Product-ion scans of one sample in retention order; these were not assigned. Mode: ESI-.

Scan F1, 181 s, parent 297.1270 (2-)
* 79.9564 -> 10
* 95.9514 -> 1
* 96.9592 -> 57
* 98.9548 -> 1
* 119.0495 -> 7
* 170.0040 -> 1
* 183.0119 -> 37
* 185.1182 -> 5
* 197.0281 -> 2
* 297.1248 -> 100

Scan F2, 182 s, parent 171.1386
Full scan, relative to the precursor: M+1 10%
* 107.8794 -> 1
* 171.1386 -> 100

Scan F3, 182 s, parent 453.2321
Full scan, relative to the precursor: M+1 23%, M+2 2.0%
* 79.9564 -> 5
* 96.9592 -> 79
* 453.2326 -> 100

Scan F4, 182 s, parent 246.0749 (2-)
* 79.9563 -> 13
* 80.9641 -> 4
* 95.9514 -> 1
* 96.9592 -> 29
* 165.9785 -> 1
* 246.0753 -> 100
* 395.1900 -> 3

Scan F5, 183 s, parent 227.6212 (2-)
* 79.9564 -> 2
* 95.9509 -> 1
* 96.9591 -> 19
* 97.9582 -> 1
* 98.9545 -> 7
* 98.9627 -> 2
* 227.6214 -> 100
* 314.1533 -> 1
* 356.2675 -> 1
* 358.2827 -> 2

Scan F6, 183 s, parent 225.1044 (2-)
* 79.9563 -> 5
* 95.9512 -> 1
* 96.9591 -> 36
* 225.1045 -> 100

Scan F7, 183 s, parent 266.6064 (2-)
* 79.9563 -> 23
* 80.9641 -> 2
* 95.9513 -> 2
* 96.9591 -> 13
* 106.9800 -> 2
* 124.0066 -> 1
* 266.6084 -> 100
* 290.1440 -> 3
* 453.2171 -> 1

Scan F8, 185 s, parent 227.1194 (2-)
* 79.9563 -> 2
* 93.0335 -> 1
* 96.9591 -> 20
* 98.9550 -> 5
* 98.9633 -> 1
* 121.0287 -> 1
* 227.1189 -> 100
* 313.1501 -> 2
* 355.2656 -> 1
* 357.2783 -> 2

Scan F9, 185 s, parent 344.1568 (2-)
* 71.0127 -> 2
* 75.0078 -> 4
* 79.9564 -> 2
* 85.0285 -> 2
* 87.0072 -> 1
* 96.9591 -> 27
* 113.0236 -> 3
* 344.1574 -> 100
* 495.2769 -> 3
* 513.2901 -> 2

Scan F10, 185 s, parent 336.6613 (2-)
* 75.0077 -> 8
* 79.9564 -> 3
* 85.0286 -> 4
* 96.9591 -> 31
* 98.9546 -> 1
* 113.0234 -> 3
* 300.3802 -> 1
* 336.6618 -> 100
* 498.2976 -> 5
* 499.3071 -> 1

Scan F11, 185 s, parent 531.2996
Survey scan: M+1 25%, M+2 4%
* 79.9564 -> 8
* 80.9644 -> 1
* 95.9513 -> 1
* 96.9592 -> 45
* 531.3008 -> 100

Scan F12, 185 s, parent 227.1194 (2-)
* 79.9562 -> 2
* 93.0336 -> 1
* 96.9591 -> 17
* 98.9549 -> 4
* 98.9631 -> 1
* 121.0284 -> 1
* 227.1191 -> 100
* 313.1508 -> 1
* 355.2647 -> 1
* 357.2786 -> 2

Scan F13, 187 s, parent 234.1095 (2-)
* 59.0129 -> 3
* 79.9563 -> 4
* 95.9510 -> 1
* 96.9591 -> 24
* 98.9550 -> 2
* 234.1092 -> 100
* 327.1274 -> 1
* 369.2433 -> 1
* 371.2565 -> 2
* 409.2068 -> 5

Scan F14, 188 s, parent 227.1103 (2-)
* 79.9563 -> 8
* 86.0602 -> 4
* 93.0336 -> 8
* 96.9592 -> 100
* 98.9550 -> 21
* 98.9632 -> 4
* 121.0287 -> 5
* 313.1503 -> 8
* 355.2639 -> 3
* 357.2787 -> 10

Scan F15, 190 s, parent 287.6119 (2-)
* 79.9564 -> 10
* 80.9641 -> 2
* 96.9591 -> 25
* 106.9799 -> 2
* 124.0067 -> 1
* 287.6123 -> 100
* 478.2642 -> 3

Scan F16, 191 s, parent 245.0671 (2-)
* 79.9564 -> 10
* 80.9643 -> 1
* 96.9592 -> 100
* 245.0677 -> 36

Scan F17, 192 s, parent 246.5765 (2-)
* 79.9564 -> 14
* 80.9641 -> 3
* 96.9591 -> 34
* 97.9580 -> 1
* 98.9548 -> 2
* 165.9779 -> 1
* 166.9819 -> 10
* 226.1122 -> 4
* 246.5768 -> 100
* 396.1946 -> 3

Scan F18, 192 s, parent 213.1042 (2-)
* 79.9564 -> 49
* 93.0332 -> 13
* 95.9513 -> 44
* 96.9592 -> 58
* 141.1026 -> 37
* 213.1055 -> 100
* 273.1172 -> 19
* 287.1332 -> 19
* 367.1949 -> 32
* 382.2196 -> 25

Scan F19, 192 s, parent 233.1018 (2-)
* 79.9564 -> 6
* 96.9592 -> 100
* 98.9548 -> 2
* 120.0814 -> 3
* 233.1014 -> 59

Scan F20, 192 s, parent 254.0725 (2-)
* 79.9563 -> 5
* 96.9591 -> 49
* 254.0727 -> 100
* 411.1855 -> 3

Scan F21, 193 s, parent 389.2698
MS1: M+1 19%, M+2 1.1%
* 96.9589 -> 1
* 389.2708 -> 100

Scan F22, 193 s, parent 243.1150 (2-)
* 79.9565 -> 3
* 96.9591 -> 17
* 243.1149 -> 100

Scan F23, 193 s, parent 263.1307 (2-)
* 73.0285 -> 11
* 74.0234 -> 3
* 79.9565 -> 3
* 96.9591 -> 31
* 205.0883 -> 4
* 248.1263 -> 6
* 254.1264 -> 2
* 263.1311 -> 100
* 300.3728 -> 1
* 453.2322 -> 12

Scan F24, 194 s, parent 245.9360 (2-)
* 57.9745 -> 4
* 79.9563 -> 24
* 80.9641 -> 5
* 96.9591 -> 66
* 98.9550 -> 3
* 102.0339 -> 2
* 134.0062 -> 14
* 165.9785 -> 100
* 245.9369 -> 4

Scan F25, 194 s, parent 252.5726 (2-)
* 79.9563 -> 85
* 80.9641 -> 5
* 96.9590 -> 3
* 106.9799 -> 5
* 163.0759 -> 2
* 252.5727 -> 100
* 262.1122 -> 33

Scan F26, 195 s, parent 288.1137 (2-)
* 79.9564 -> 10
* 80.9639 -> 1
* 96.9591 -> 25
* 106.9796 -> 1
* 124.0065 -> 1
* 288.1137 -> 100
* 479.2650 -> 2

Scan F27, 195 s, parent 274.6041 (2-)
* 79.9564 -> 14
* 80.9641 -> 1
* 95.9512 -> 1
* 96.9592 -> 15
* 106.9796 -> 1
* 124.0068 -> 1
* 195.0660 -> 2
* 274.6048 -> 100

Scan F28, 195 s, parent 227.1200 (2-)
* 79.9563 -> 2
* 86.0602 -> 2
* 93.0337 -> 2
* 96.9591 -> 17
* 98.9547 -> 3
* 121.0285 -> 1
* 227.1204 -> 100
* 313.1492 -> 2
* 355.2611 -> 1
* 357.2787 -> 2

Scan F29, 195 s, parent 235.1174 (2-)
* 79.9564 -> 6
* 95.9510 -> 1
* 96.9592 -> 13
* 98.9551 -> 2
* 136.9897 -> 1
* 220.1472 -> 3
* 226.1114 -> 1
* 235.1174 -> 100
* 329.1429 -> 2
* 411.2179 -> 1

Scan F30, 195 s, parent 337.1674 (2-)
* 75.0077 -> 9
* 79.9563 -> 3
* 85.0285 -> 5
* 95.9513 -> 1
* 96.9592 -> 18
* 113.0234 -> 3
* 328.1620 -> 1
* 337.1675 -> 100
* 499.3112 -> 6
* 599.3268 -> 1

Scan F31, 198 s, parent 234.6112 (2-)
* 79.9562 -> 3
* 95.9512 -> 1
* 96.9591 -> 29
* 97.9586 -> 1
* 98.9548 -> 1
* 234.6114 -> 100
* 328.1306 -> 1
* 372.2629 -> 4

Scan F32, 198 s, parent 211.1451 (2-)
* 78.3456 -> 2
* 82.6806 -> 1
* 86.0601 -> 100
* 96.9593 -> 2
* 121.0284 -> 5
* 121.7781 -> 2
* 130.0507 -> 2
* 192.7964 -> 1
* 209.0609 -> 2
* 211.1458 -> 39

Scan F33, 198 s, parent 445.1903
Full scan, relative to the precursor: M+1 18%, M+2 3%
* 79.9564 -> 7
* 80.9641 -> 2
* 96.9591 -> 48
* 445.1908 -> 100

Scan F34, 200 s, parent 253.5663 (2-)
* 79.9564 -> 17
* 80.9642 -> 5
* 81.9521 -> 2
* 96.9591 -> 30
* 98.9546 -> 1
* 253.5666 -> 100
* 262.1122 -> 1
* 300.3279 -> 1
* 410.1721 -> 2
* 427.1831 -> 1

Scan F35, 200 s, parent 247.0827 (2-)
* 79.9563 -> 4
* 81.9522 -> 1
* 96.9591 -> 43
* 98.9550 -> 7
* 98.9635 -> 1
* 166.9813 -> 1
* 247.0823 -> 100
* 300.3716 -> 1
* 395.1921 -> 1
* 397.2043 -> 3

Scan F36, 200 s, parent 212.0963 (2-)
* 78.2385 -> 1
* 79.9565 -> 3
* 81.8359 -> 1
* 86.0596 -> 3
* 87.0631 -> 1
* 96.9591 -> 26
* 212.0967 -> 100
* 300.3282 -> 2
* 311.1307 -> 1
* 327.2341 -> 4

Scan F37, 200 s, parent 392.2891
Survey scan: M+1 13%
* 392.2898 -> 100

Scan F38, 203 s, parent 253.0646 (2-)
* 79.9564 -> 16
* 80.9642 -> 6
* 95.9511 -> 1
* 96.9591 -> 26
* 245.0860 -> 1
* 253.0650 -> 100
* 409.1696 -> 2
* 425.1656 -> 1

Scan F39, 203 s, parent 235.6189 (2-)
* 79.9563 -> 2
* 95.9513 -> 1
* 96.9591 -> 17
* 97.9581 -> 1
* 98.9550 -> 2
* 235.6192 -> 100
* 330.1471 -> 1
* 374.2796 -> 1

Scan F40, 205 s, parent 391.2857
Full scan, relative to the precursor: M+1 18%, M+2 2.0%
* 391.2864 -> 100

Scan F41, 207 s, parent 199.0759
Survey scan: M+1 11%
* 72.0444 -> 1
* 79.9564 -> 8
* 93.0337 -> 82
* 95.0491 -> 1
* 123.0441 -> 1
* 163.0760 -> 2
* 199.0764 -> 100

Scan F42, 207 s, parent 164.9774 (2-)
* 62.9631 -> 4
* 78.9581 -> 100
* 94.9351 -> 2
* 121.0285 -> 2
* 130.9893 -> 4
* 149.0089 -> 2
* 164.9776 -> 50

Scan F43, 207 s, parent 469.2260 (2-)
* 79.9564 -> 6
* 96.9592 -> 91
* 469.2276 -> 100

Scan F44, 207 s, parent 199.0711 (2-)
* 58.0288 -> 1
* 72.0444 -> 2
* 79.9563 -> 9
* 93.0336 -> 100
* 95.0490 -> 2
* 123.0441 -> 2
* 163.0758 -> 2
* 197.0612 -> 1

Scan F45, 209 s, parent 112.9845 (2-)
* 68.9947 -> 100
* 112.9846 -> 6

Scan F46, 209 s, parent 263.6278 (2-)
* 74.0237 -> 24
* 79.9563 -> 2
* 96.9591 -> 27
* 263.6288 -> 100
* 411.2218 -> 1
* 453.2321 -> 13

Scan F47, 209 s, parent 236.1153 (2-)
* 79.9562 -> 1
* 81.9522 -> 1
* 95.9513 -> 1
* 96.9591 -> 8
* 98.9547 -> 10
* 98.9629 -> 2
* 236.1183 -> 100
* 331.1436 -> 1

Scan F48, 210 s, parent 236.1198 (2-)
* 79.9564 -> 1
* 81.9521 -> 1
* 96.9591 -> 8
* 97.9474 -> 1
* 98.9546 -> 9
* 98.9629 -> 2
* 236.1182 -> 100
* 331.1420 -> 1

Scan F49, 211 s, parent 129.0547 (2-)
* 71.7863 -> 2
* 78.3080 -> 2
* 81.8536 -> 2
* 81.8589 -> 2
* 81.9051 -> 2
* 81.9345 -> 2
* 86.3575 -> 2
* 107.8749 -> 2
* 129.0549 -> 100
* 132.5204 -> 2

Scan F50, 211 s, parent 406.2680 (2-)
* 59.0127 -> 1
* 69.0336 -> 1
* 123.0806 -> 1
* 129.0185 -> 1
* 346.1150 -> 1
* 406.2689 -> 100

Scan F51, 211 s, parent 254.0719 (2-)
* 79.9563 -> 11
* 80.9642 -> 4
* 96.9591 -> 25
* 98.9549 -> 1
* 254.0726 -> 100
* 411.1849 -> 2

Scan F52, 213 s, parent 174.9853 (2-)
* 68.9947 -> 67
* 112.9847 -> 100

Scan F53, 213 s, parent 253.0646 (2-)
* 79.9564 -> 17
* 80.9642 -> 6
* 96.9591 -> 34
* 231.1137 -> 1
* 253.0649 -> 100

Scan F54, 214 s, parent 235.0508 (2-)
* 79.9563 -> 10
* 95.9513 -> 6
* 96.9592 -> 100

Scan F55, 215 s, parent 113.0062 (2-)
* 68.9947 -> 100

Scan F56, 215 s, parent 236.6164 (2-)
* 79.9561 -> 1
* 81.9522 -> 1
* 96.9591 -> 4
* 97.9469 -> 1
* 98.9547 -> 11
* 98.9630 -> 2
* 236.6189 -> 100
* 300.3683 -> 1
* 332.1456 -> 1

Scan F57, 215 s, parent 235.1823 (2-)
* 79.9563 -> 9
* 95.9512 -> 5
* 96.9591 -> 100

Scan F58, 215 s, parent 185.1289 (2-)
* 58.0288 -> 100
* 72.0444 -> 3
* 79.9564 -> 2
* 126.0916 -> 21
* 143.1182 -> 18
* 185.1293 -> 60

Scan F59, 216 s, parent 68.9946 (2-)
* 68.9947 -> 100

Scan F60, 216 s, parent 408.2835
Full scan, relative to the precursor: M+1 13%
* 69.0338 -> 1
* 408.2848 -> 100

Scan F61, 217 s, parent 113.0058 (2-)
* 68.9947 -> 100

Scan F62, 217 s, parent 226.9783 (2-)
* 68.9947 -> 49
* 93.0335 -> 5
* 96.9590 -> 2
* 112.9847 -> 100
* 114.0552 -> 12

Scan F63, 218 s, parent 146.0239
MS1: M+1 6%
* 146.0241 -> 100

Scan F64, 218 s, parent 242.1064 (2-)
* 79.9564 -> 2
* 96.9591 -> 19
* 242.1074 -> 100
* 300.3359 -> 1
* 300.3778 -> 1
* 343.1238 -> 1
* 387.2536 -> 2

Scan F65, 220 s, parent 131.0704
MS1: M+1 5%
* 69.0335 -> 6
* 85.0649 -> 87
* 113.0601 -> 2
* 129.0551 -> 2
* 131.0706 -> 100

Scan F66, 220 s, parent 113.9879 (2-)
* 68.9947 -> 100
* 69.9981 -> 96
* 113.9880 -> 11

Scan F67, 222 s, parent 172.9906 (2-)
* 79.9563 -> 13
* 93.0336 -> 100
* 172.9910 -> 95

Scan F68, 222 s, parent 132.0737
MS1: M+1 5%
* 69.0334 -> 1
* 70.0368 -> 4
* 85.0649 -> 14
* 86.0682 -> 67
* 107.8754 -> 1
* 114.0635 -> 1
* 132.0740 -> 100

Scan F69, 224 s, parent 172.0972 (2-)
* 58.0287 -> 13
* 59.0322 -> 4
* 93.0337 -> 6
* 116.0705 -> 2
* 128.1069 -> 4
* 130.0866 -> 100
* 172.0977 -> 39

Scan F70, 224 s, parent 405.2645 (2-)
* 123.0806 -> 1
* 300.3666 -> 1
* 405.2655 -> 100

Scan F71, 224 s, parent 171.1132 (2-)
* 58.0288 -> 100
* 112.0759 -> 11
* 129.1025 -> 38
* 171.1137 -> 47

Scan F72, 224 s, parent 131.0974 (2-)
* 69.0335 -> 7
* 85.0649 -> 100
* 113.0600 -> 2
* 129.0552 -> 2

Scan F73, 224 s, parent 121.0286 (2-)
* 91.0175 -> 1
* 92.0254 -> 2
* 93.0335 -> 3
* 95.0124 -> 1
* 108.0207 -> 3
* 121.0286 -> 100

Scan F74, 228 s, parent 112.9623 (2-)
* 68.9947 -> 100

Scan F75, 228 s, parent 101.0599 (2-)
* 56.9948 -> 13
* 60.9918 -> 7
* 64.4239 -> 2
* 70.6981 -> 2
* 75.4494 -> 2
* 77.9453 -> 3
* 82.1224 -> 2
* 86.3667 -> 2
* 101.0599 -> 100
* 107.8785 -> 2

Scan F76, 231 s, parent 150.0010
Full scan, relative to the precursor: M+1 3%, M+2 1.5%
* 107.0369 -> 1
* 122.0063 -> 1
* 150.0013 -> 100

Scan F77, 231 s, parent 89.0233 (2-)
* 70.2682 -> 1
* 71.0127 -> 2
* 74.3951 -> 2
* 77.0678 -> 1
* 77.4506 -> 1
* 77.8166 -> 2
* 78.0538 -> 2
* 80.2467 -> 1
* 89.0234 -> 100
* 96.2238 -> 2

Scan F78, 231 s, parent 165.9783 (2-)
* 57.9746 -> 12
* 63.9437 -> 1
* 72.9921 -> 3
* 73.9954 -> 1
* 79.9564 -> 2
* 102.0339 -> 2
* 120.0527 -> 4
* 134.0062 -> 21
* 148.0479 -> 22
* 165.9786 -> 100

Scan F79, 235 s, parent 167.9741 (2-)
* 57.9746 -> 6
* 59.9704 -> 6
* 102.0339 -> 2
* 134.0062 -> 11
* 136.0020 -> 10
* 167.9743 -> 100

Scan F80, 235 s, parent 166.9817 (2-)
* 57.9746 -> 9
* 58.9778 -> 1
* 74.9963 -> 1
* 103.0376 -> 2
* 121.0548 -> 1
* 134.0064 -> 2
* 135.0098 -> 17
* 147.0444 -> 2
* 149.0500 -> 8
* 166.9816 -> 100

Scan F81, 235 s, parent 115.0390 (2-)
* 68.9942 -> 60
* 77.9454 -> 21
* 78.6490 -> 14
* 86.0690 -> 15
* 96.2264 -> 16
* 107.8793 -> 14
* 115.0393 -> 100
* 118.8333 -> 15
* 130.0024 -> 15
* 132.1579 -> 27

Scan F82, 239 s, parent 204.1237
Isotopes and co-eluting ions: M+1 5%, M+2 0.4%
* 55.0180 -> 1
* 71.0492 -> 15
* 72.0444 -> 6
* 74.0600 -> 4
* 99.0441 -> 3
* 102.0552 -> 16
* 126.0917 -> 2
* 129.0548 -> 2
* 130.0500 -> 2
* 204.1240 -> 100

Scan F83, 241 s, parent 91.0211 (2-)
* 59.0127 -> 2
* 59.9662 -> 11
* 74.9898 -> 100
* 75.9611 -> 5
* 91.0211 -> 18
* 93.0004 -> 71

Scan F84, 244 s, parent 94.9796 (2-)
* 76.9690 -> 100
* 94.9797 -> 40

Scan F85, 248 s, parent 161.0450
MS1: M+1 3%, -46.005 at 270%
* 59.0128 -> 100

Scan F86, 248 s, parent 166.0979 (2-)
* 57.9746 -> 19
* 72.0445 -> 7
* 72.9921 -> 9
* 79.9563 -> 15
* 81.0448 -> 9
* 110.0715 -> 100
* 120.0527 -> 14
* 134.0062 -> 33
* 148.0479 -> 74
* 166.0980 -> 31

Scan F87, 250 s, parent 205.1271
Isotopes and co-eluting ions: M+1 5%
* 59.0127 -> 4
* 71.0492 -> 8
* 72.0444 -> 4
* 72.0524 -> 7
* 74.0601 -> 1
* 100.0475 -> 1
* 102.0551 -> 9
* 103.0585 -> 7
* 145.0497 -> 3
* 205.1274 -> 100

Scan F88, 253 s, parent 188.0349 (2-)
* 102.0340 -> 1
* 116.0709 -> 3
* 144.0448 -> 100
* 144.1021 -> 6
* 188.0358 -> 8

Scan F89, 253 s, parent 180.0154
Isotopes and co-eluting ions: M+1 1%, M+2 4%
* 63.9614 -> 100
* 88.0217 -> 33
* 94.9322 -> 1
* 107.8827 -> 1
* 132.0482 -> 41
* 159.0742 -> 1
* 165.0418 -> 4
* 180.0146 -> 1

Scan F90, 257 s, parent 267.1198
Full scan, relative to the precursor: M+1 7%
* 61.9873 -> 100

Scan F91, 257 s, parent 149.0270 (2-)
* 70.6993 -> 5
* 75.5101 -> 5
* 77.9448 -> 5
* 78.9373 -> 5
* 82.5668 -> 5
* 101.0230 -> 21
* 107.8810 -> 6
* 132.3012 -> 5
* 149.0274 -> 100
* 154.3138 -> 7

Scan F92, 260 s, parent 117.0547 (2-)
* 54.1274 -> 1
* 71.0492 -> 76
* 77.9429 -> 1
* 78.7198 -> 1
* 78.8510 -> 1
* 96.2251 -> 1
* 100.4493 -> 1
* 107.8820 -> 1
* 117.0549 -> 100
* 132.4151 -> 1

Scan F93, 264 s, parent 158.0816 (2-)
* 64.4124 -> 1
* 69.2647 -> 1
* 88.0393 -> 1
* 96.2237 -> 1
* 114.0551 -> 2
* 114.0916 -> 8
* 116.0708 -> 100
* 154.4566 -> 1
* 158.0817 -> 51

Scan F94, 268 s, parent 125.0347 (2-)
* 54.1270 -> 4
* 58.9376 -> 5
* 74.7458 -> 4
* 74.8772 -> 4
* 74.8819 -> 4
* 78.2401 -> 4
* 89.7378 -> 4
* 89.8393 -> 5
* 125.0349 -> 100
* 132.7150 -> 4

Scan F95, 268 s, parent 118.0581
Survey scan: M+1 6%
* 54.9509 -> 2
* 56.0715 -> 2
* 68.0074 -> 2
* 71.0488 -> 13
* 72.0526 -> 56
* 77.9470 -> 2
* 107.8837 -> 3
* 118.0582 -> 100

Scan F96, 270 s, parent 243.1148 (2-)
* 79.9561 -> 1
* 95.9511 -> 1
* 96.9592 -> 17
* 243.1152 -> 100
* 300.3337 -> 1
* 345.1387 -> 1
* 389.2706 -> 1

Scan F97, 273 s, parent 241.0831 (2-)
* 125.0349 -> 100
* 125.0574 -> 2
* 241.0814 -> 1

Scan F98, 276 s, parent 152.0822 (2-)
* 58.0287 -> 3
* 80.0370 -> 3
* 81.0448 -> 7
* 110.0715 -> 100
* 152.0824 -> 17

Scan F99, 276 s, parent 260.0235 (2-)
* 79.9564 -> 14
* 94.0288 -> 3
* 122.0239 -> 36
* 123.0316 -> 3
* 137.0476 -> 2
* 150.0191 -> 2
* 165.0426 -> 41
* 180.0663 -> 90
* 260.0240 -> 100

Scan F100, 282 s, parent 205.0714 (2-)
* 59.0125 -> 3
* 73.0286 -> 8
* 86.3593 -> 1
* 87.0442 -> 100
* 125.0230 -> 1
* 145.0500 -> 1
* 182.6348 -> 1
* 205.0715 -> 10

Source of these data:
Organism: Homo sapiens
Mass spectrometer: Thermo Q Exactive HF hybrid Orbitrap
This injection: material: feces; clinical group: peanut allergic; time: infancy; allergic infant: Allergic infant; chromatography: HILIC; SeQuant ZIC-pHILIC (150 x 2.1 mm,5um)
Project: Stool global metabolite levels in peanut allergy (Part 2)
